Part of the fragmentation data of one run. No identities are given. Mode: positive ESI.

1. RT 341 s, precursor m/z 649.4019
Dominant [over 50%]:
649.3969
Intermediate [15 to 50%]:
215.1264 239.1602 307.2639 646.3724 646.8878 647.3668 647.4321
Minor [up to 15%]:
133.0850 295.2281 470.3481 629.4152 646.4119 647.8866

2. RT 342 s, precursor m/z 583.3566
Dominant [over 50%]:
581.3375 583.3519
Intermediate [15 to 50%]:
307.2614 580.3461
Minor [up to 15%]:
81.0723 133.0898 147.1144 177.1113 233.0769 241.1450 563.3770 575.3801 581.4200 581.8414

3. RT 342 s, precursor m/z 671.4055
Dominant [over 50%]:
669.3965 671.3990
Intermediate [15 to 50%]:
199.1357 437.2944 668.3923 669.8973
Minor [up to 15%]:
81.0727 159.1190 189.1100 215.1276 249.1315 307.2490 307.2862 668.8823

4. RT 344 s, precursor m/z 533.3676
Dominant [over 50%]:
533.3674
Intermediate [15 to 50%]:
307.2607 531.3418
Minor [up to 15%]:
81.0669 133.0848 157.0847 167.1089 302.1842 308.2576 357.2172 513.3151 530.3029 531.2541 531.2951

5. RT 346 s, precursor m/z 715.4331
Dominant [over 50%]:
712.4208 713.4239 715.4312
Intermediate [15 to 50%]:
133.0867 215.1301 695.4507 712.3698 712.4718 712.9099 713.9249
Minor [up to 15%]:
307.2708 321.2409 435.3312 696.4398

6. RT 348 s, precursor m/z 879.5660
Dominant [over 50%]:
879.5632
Minor [up to 15%]:
133.0847 203.1089 307.2700 477.2686 567.2810 653.3359 875.5500 876.0452 876.4824 876.5281 877.0057 877.5463 877.9740

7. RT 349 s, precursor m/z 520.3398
Dominant [over 50%]:
184.0726 517.3162 520.3444
Intermediate [15 to 50%]:
104.1094 121.1003 185.0770 308.2623 517.8210 518.3240
Minor [up to 15%]:
177.0913 240.2309 307.2526 517.3754 518.8124

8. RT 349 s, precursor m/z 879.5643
Dominant [over 50%]:
879.5656
Intermediate [15 to 50%]:
877.5464
Minor [up to 15%]:
157.0874 201.1152 307.2682 351.2141 385.7037 447.2683 495.2972 750.3780 875.5385 875.9974 876.4964 876.9985

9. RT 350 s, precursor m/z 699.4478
Dominant [over 50%]:
697.4166 699.4399
Intermediate [15 to 50%]:
696.4131 697.9114
Minor [up to 15%]:
169.1237 173.1185 211.1097 215.1270 307.2625 397.2228 669.5665 679.4304 681.4413 696.8977

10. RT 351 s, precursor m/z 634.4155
Dominant [over 50%]:
454.3524
Intermediate [15 to 50%]:
154.0855 455.3562 631.3524 631.4070 632.3773
Minor [up to 15%]:
142.0857 175.1482 424.3428 436.3492 454.3021 472.3587 473.3731 632.4327

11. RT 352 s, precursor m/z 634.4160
Dominant [over 50%]:
154.0857 454.3525 631.4063
Intermediate [15 to 50%]:
109.1049 203.1392 305.2773 307.2716 350.2167 447.2953 577.1392 632.3691 632.4332 632.4879 632.8746

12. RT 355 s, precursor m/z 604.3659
Dominant [over 50%]:
604.3600
Intermediate [15 to 50%]:
323.2552 425.3440 601.3560 602.3672
Minor [up to 15%]:
89.0612 147.0629 177.1141 235.1319 279.2343 307.2643 324.2589 426.3424 593.8970
